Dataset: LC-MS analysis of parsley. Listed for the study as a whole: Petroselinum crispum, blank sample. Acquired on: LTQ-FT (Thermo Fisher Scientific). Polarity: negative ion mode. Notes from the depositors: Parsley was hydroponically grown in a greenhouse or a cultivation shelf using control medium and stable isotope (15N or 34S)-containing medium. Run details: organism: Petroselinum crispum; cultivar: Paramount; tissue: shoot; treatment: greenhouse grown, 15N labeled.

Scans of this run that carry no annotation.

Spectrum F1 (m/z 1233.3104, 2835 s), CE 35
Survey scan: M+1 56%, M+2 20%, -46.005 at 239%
Peak m/z,Relative
1215.499,999
483.745,867
640.212,539
895.949,246

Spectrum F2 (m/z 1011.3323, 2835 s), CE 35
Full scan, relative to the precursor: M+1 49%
Peak m/z,Relative
563.142,999
835.238,958
587.165,881
967.004,742
992.910,579
921.563,573
597.165,375
593.120,276
417.339,239
579.373,239
683.536,227
355.048,213
399.171,132
454.757,130
419.201,129
427.474,68

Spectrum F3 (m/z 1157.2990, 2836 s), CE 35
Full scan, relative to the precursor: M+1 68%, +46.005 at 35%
Peak m/z,Relative
1137.902,999
1046.224,802
563.038,438
1109.135,415
809.430,382
999.032,382
1054.706,382
981.333,317
747.706,266
979.018,252
1085.370,252
1070.488,170
489.586,155

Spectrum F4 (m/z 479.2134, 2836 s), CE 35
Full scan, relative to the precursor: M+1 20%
Peak m/z,Relative
461.262,999
419.256,511
303.214,506
175.075,372
317.185,217
160.957,199
156.951,187
443.150,138
417.398,125
361.268,117
343.205,95
299.129,87
347.368,64
399.274,60
435.122,52
315.277,30
336.966,30
433.212,28
450.414,28
172.984,28
431.994,25
159.081,23
377.092,18
237.191,17
244.138,15
331.157,14
195.092,13
190.952,13
346.271,13
403.171,12
167.074,11

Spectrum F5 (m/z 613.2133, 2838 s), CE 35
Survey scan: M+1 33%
Peak m/z,Relative
413.253,999
475.336,895
431.173,557
199.029,540
595.127,93
241.085,57
343.330,45
569.239,39
355.261,36
301.183,32
373.315,30
331.258,28
457.161,27
529.312,24
429.098,24
179.103,23
417.357,21
449.336,15
281.081,12
263.154,12
481.203,11
205.199,11
253.226,11
369.173,10
436.414,10
510.353,10

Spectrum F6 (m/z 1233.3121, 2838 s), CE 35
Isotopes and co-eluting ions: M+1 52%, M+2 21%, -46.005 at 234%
Peak m/z,Relative
1217.333,999
1202.449,587
522.579,556
640.227,515
831.450,431
940.919,393
1048.146,365
1173.391,357
585.039,334
1033.464,300
1059.103,278

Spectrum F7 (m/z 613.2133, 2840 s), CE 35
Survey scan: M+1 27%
Peak m/z,Relative
413.165,999
431.176,642
475.259,620
199.053,583
241.166,78
457.178,50
569.297,46
417.156,44
331.107,38
373.310,36
399.236,36
595.226,32
299.088,23
480.962,20
568.631,19
281.111,17
354.969,17
594.463,16
178.882,15
531.724,14
397.025,13
433.286,13
313.170,13
357.127,13
275.342,12
415.304,10

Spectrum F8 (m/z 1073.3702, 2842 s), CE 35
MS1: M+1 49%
Peak m/z,Relative
479.186,999
1054.043,338
1011.184,266
1029.530,253
1055.443,196
479.826,195
1043.345,190
869.387,147
336.988,145
549.202,139
985.231,102
651.114,91
1028.671,89
513.348,85
753.436,60
929.586,59
621.022,56
845.460,56
951.704,52
911.589,48

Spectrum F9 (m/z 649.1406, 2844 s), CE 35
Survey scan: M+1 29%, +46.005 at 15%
Peak m/z,Relative
605.084,999
631.416,112
487.204,99
630.675,70
469.184,59
516.925,49
397.042,40
399.238,33
634.185,30
617.153,26
473.534,23
385.188,22
513.534,21
529.261,19
456.662,19
577.353,18
367.381,16
285.265,15
504.249,15
587.391,14
569.513,14
505.069,14
512.895,13
498.985,13
275.294,12
268.985,12
540.721,12
355.059,12
373.100,12
545.257,12
297.307,12
459.229,11
565.243,11
640.014,10
468.048,10
602.379,10

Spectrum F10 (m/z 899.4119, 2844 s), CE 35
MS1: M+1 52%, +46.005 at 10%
Peak m/z,Relative
855.212,999
723.101,232
719.285,143
881.351,130
801.533,115
880.600,101
737.363,98
811.579,94
603.168,90
735.191,88
837.392,78
691.448,72
857.373,71
589.346,67
809.396,66
769.142,65
573.257,65
830.549,61
785.538,59
853.663,57
615.284,54
561.359,52
863.571,50
475.549,45
731.269,45
693.479,43
766.509,42
543.449,42
529.283,42
810.818,42
479.453,41
777.121,40
753.172,38
841.310,36
855.939,35
578.794,34

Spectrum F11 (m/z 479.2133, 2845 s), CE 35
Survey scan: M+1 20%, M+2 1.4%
Peak m/z,Relative
462.278,999
420.388,631
303.278,423
304.235,386
419.757,336
362.223,311
461.677,264
174.958,248
175.966,220
418.189,210
161.086,91
400.365,79
338.198,63
444.416,55
318.198,53
436.027,46
162.159,43
157.114,42
314.795,37
293.260,35
297.850,31
402.336,29
316.346,26
140.121,23
452.136,21
399.170,20
344.300,19
257.068,19
211.251,18
201.888,17
152.006,16
191.126,16
345.754,15
327.389,13
417.018,12
390.104,11

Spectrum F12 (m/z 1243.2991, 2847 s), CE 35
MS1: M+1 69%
Peak m/z,Relative
1005.213,999
659.323,982
1062.518,559
523.120,517
1081.070,475
1211.186,454
646.039,411
1225.348,348
712.945,343
1199.468,262
1183.348,199

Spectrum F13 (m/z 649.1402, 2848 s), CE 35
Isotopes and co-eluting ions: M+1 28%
Peak m/z,Relative
606.250,999
473.532,349
315.264,258
500.171,246
632.446,237
609.409,193
589.393,174
636.170,167
319.093,149
548.264,143
269.239,141
472.801,135
619.460,126
314.057,121
604.199,118
465.170,116
587.343,116
613.466,116
337.242,100
527.091,100
569.389,99
354.992,95
631.472,95
397.074,94
588.275,94
454.404,84
283.967,78
529.142,68
545.112,67
300.285,67
485.299,66
379.302,57
497.537,56
374.173,52
505.280,51
311.161,51

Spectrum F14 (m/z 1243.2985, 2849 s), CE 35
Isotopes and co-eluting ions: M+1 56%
Peak m/z,Relative
464.776,999
912.481,915
902.303,753
452.897,706
679.026,433
893.054,410
652.318,342

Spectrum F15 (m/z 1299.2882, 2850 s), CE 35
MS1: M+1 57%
Peak m/z,Relative
1255.079,999
987.188,336
1281.240,241
708.262,223
649.276,210

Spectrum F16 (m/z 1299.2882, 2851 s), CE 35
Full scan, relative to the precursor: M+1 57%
Peak m/z,Relative
605.077,999
1281.911,459
648.892,311
545.373,291
1227.165,212
1282.617,188
986.284,188
1246.556,151
1229.988,97
606.182,93
649.578,84
1010.581,58
1255.194,58
1123.435,37

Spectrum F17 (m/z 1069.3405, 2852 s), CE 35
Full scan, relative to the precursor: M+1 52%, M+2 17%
Peak m/z,Relative
1051.158,999
1027.358,972
631.231,445
444.764,422
1035.595,392
587.372,392
665.290,369
1025.033,364
605.132,306
1025.688,263
1033.098,193
875.519,192
504.385,192
1039.391,175
1019.102,149
1051.945,135
889.500,122

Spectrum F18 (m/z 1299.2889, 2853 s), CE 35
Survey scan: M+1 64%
Peak m/z,Relative
551.389,999
687.170,797
457.118,732
1201.563,723
838.315,646

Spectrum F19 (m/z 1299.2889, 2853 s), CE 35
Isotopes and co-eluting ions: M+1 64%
Peak m/z,Relative
605.199,999
649.127,330
546.538,185
544.920,154
1108.250,97
714.515,39
1280.747,36
1131.617,28
1238.116,28
545.527,22
736.518,21

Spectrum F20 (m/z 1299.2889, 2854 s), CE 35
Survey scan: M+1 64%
Peak m/z,Relative
1282.513,999
719.314,711
1169.117,641
914.600,475
801.152,468
1213.114,322
1234.662,278
1256.822,266
757.211,248
1179.209,202
1253.480,178
1268.578,172
1240.142,157

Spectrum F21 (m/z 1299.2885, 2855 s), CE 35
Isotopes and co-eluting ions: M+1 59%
Peak m/z,Relative
1256.295,999
1162.031,948
1183.078,899
552.069,762
743.386,612
1268.713,340
898.433,328
1137.999,293
1135.369,290
509.437,277
971.453,276
1121.100,243
833.376,242
1027.516,226
547.210,225
668.704,208
691.954,192
1139.284,158
1283.767,158

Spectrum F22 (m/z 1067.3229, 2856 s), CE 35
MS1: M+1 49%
Peak m/z,Relative
891.425,999
1049.146,549
429.493,428
1023.734,383
885.335,303
861.191,211
1050.234,198
713.259,189
417.363,166
921.524,166
1031.052,150
1007.408,144
1022.155,144
681.441,106
501.168,100
1014.949,92
641.329,92
873.454,77

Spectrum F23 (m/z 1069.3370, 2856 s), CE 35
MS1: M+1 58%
Peak m/z,Relative
892.327,999
399.032,552
923.121,533
745.490,503
893.098,399
1051.544,297
599.398,271
545.303,200
937.281,199
911.592,181
931.303,160
705.451,151
1015.252,150
907.377,112
637.245,102

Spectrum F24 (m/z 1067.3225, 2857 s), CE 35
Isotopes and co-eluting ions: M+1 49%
Peak m/z,Relative
891.272,999
1023.286,285
705.281,166
1049.453,87
563.835,81
945.572,81
661.299,75
710.080,70
655.258,67
873.281,62
885.287,62
460.093,52
708.383,49
447.068,47
1048.566,42
872.356,42
440.772,39
887.255,39
902.404,39
963.575,39
591.465,39
667.648,34
1031.356,34
583.197,34
593.854,34
936.981,27
459.359,24
444.361,21

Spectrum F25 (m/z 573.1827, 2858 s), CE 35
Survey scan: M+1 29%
Peak m/z,Relative
399.203,999
417.137,897
529.266,599
373.229,215
173.191,144
555.266,120
241.164,72
285.181,69
441.311,33
381.202,18
267.146,17
511.170,13
554.314,11

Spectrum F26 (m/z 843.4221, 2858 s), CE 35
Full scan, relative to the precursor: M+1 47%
Peak m/z,Relative
825.375,999
667.591,323
666.967,187
824.567,163
505.367,157
799.301,122
783.423,60
781.373,50
665.302,49
681.403,46
807.430,46
763.563,44
649.288,41
826.472,26
663.395,26
798.245,24
343.305,22
811.227,16
504.683,15
782.265,13
487.288,12
619.390,12
810.501,12
725.447,11
601.453,11

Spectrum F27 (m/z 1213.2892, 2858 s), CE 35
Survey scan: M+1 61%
Peak m/z,Relative
733.295,999
938.186,922
949.377,843
1164.475,548
754.955,383
1127.325,283

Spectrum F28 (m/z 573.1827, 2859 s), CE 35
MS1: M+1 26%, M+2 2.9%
Peak m/z,Relative
399.166,999
417.154,743
529.224,561
373.157,174
555.319,134
173.031,118
285.207,79
241.029,68
267.141,19
381.220,15
441.166,15
341.260,12

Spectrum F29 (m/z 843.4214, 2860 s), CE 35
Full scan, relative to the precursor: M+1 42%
Peak m/z,Relative
825.396,999
667.363,553
505.376,232
824.745,197
799.255,141
781.409,53
807.147,50
663.428,46
783.333,46
343.345,30
763.406,28
681.424,25
826.396,23
649.206,23
487.329,16
725.213,16
665.454,14
780.385,11
813.293,11
341.088,10
707.659,10

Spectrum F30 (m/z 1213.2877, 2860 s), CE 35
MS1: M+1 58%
Peak m/z,Relative
1105.415,999
977.342,536
1168.943,492
1047.180,432
695.438,284
385.084,283
1177.689,242
533.297,219

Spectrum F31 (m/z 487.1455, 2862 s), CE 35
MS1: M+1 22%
Peak m/z,Relative
399.094,999
417.186,90
441.262,36
469.168,30
152.019,28
285.160,25
267.099,21
381.202,20
355.196,15
179.091,10

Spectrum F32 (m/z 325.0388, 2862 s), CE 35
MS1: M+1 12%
Peak m/z,Relative
245.102,999

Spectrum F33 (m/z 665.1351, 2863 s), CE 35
Peak m/z,Relative
647.371,999
489.486,832
488.427,463
646.455,423
605.223,364
503.331,309
621.470,278
533.277,277
507.442,253
620.376,236
603.403,205
485.256,202
544.880,201
521.416,176
520.277,167
576.272,158
403.302,155
589.528,143
619.234,136
548.603,121
532.135,92
323.281,90
635.055,83
487.188,80
505.383,75
604.389,73
606.727,71
629.465,64
444.402,63
502.441,62
623.473,61
582.215,55
585.688,53
561.175,52
571.232,49
429.285,47

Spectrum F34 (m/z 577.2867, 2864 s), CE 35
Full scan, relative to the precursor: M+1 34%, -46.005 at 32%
Peak m/z,Relative
269.137,999
559.217,762
517.441,479
531.173,424
533.101,301
457.149,225
431.099,205
373.085,204
535.304,191
513.413,134
515.249,121
375.205,111
549.094,100
401.256,92
414.239,85
541.384,78
327.211,72
546.747,68
519.256,63
544.980,63
471.359,60
433.058,59
441.131,58
499.381,54
486.930,54
403.267,51
281.281,50
243.248,47
275.306,45
371.172,41
230.212,40
310.929,39
355.378,39
446.780,37
331.317,35
400.367,35

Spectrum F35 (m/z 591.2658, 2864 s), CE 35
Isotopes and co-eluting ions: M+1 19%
Peak m/z,Relative
573.346,999
415.157,277
531.193,129
547.358,98
315.104,90
511.427,90
555.199,88
529.299,57
191.237,45
403.481,25
174.959,24
493.391,24
417.193,22
473.473,22
215.011,17
173.090,17
439.295,15
459.323,15
415.775,15
509.506,14
373.353,14
234.978,14
193.142,14
285.290,14
337.313,13
471.122,13
397.490,12
429.487,12
268.966,11
333.311,10

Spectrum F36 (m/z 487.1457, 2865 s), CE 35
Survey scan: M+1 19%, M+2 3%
Peak m/z,Relative
399.104,999
417.208,92
285.204,30
151.943,29
441.232,26
267.082,21
469.228,20
355.178,18
381.248,16
341.027,10

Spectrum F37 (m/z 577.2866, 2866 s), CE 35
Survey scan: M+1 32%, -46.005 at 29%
Peak m/z,Relative
531.165,999
559.260,681
269.113,580
517.297,382
535.258,219
549.364,198
489.375,178
431.145,175
415.185,143
533.291,141
401.143,98
419.146,91
413.414,77
421.346,74
403.219,67
499.486,63
375.222,61
400.243,57
445.357,56
545.241,56
515.534,54
473.273,53
539.216,49
487.202,48
347.372,46
311.074,43
371.340,43
459.245,43
407.151,42
352.191,40
411.015,38
457.946,36
299.139,34
477.480,33
504.689,33
271.171,32

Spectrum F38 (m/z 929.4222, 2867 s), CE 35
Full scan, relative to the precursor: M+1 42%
Peak m/z,Relative
885.396,999
911.371,147
781.299,109
300.867,105
753.816,102
617.360,96
869.524,91
851.187,89
880.953,75
554.977,67
825.731,67
395.267,67
867.728,58
753.157,51
557.675,48
823.710,43
729.415,39
749.388,36
809.479,36
898.611,36
427.257,32
839.194,32
707.327,29
586.973,27
811.622,27
603.349,25
767.445,25

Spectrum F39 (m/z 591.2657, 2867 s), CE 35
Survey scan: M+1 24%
Peak m/z,Relative
573.241,999
415.334,430
531.295,194
529.248,141
174.921,63
315.139,58
511.430,55
549.407,54
473.268,44
547.457,41
501.324,38
429.332,32
173.109,26
485.035,26
313.874,24
471.396,22
271.309,21
397.200,21
214.900,19
493.370,19
373.370,19
253.275,19
509.194,18
273.266,17
239.300,16
455.306,16
303.124,15
491.470,14
468.976,14
447.426,13
459.335,13
179.006,12
235.199,12
275.052,12
184.982,11

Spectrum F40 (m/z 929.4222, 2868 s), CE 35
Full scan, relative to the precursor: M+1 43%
Peak m/z,Relative
885.338,999
911.148,84
797.498,80
869.496,65
723.079,54
605.397,49
753.259,49
635.309,42
645.479,39
707.345,35
766.404,34
751.123,33
507.281,32
323.128,29
587.405,28
875.362,27
850.237,24
841.217,22
767.339,20
856.594,19
423.076,19
893.566,18
603.202,18
665.554,17
611.184,16
329.028,16
681.528,16
669.490,15
301.312,13
816.339,12
779.559,11
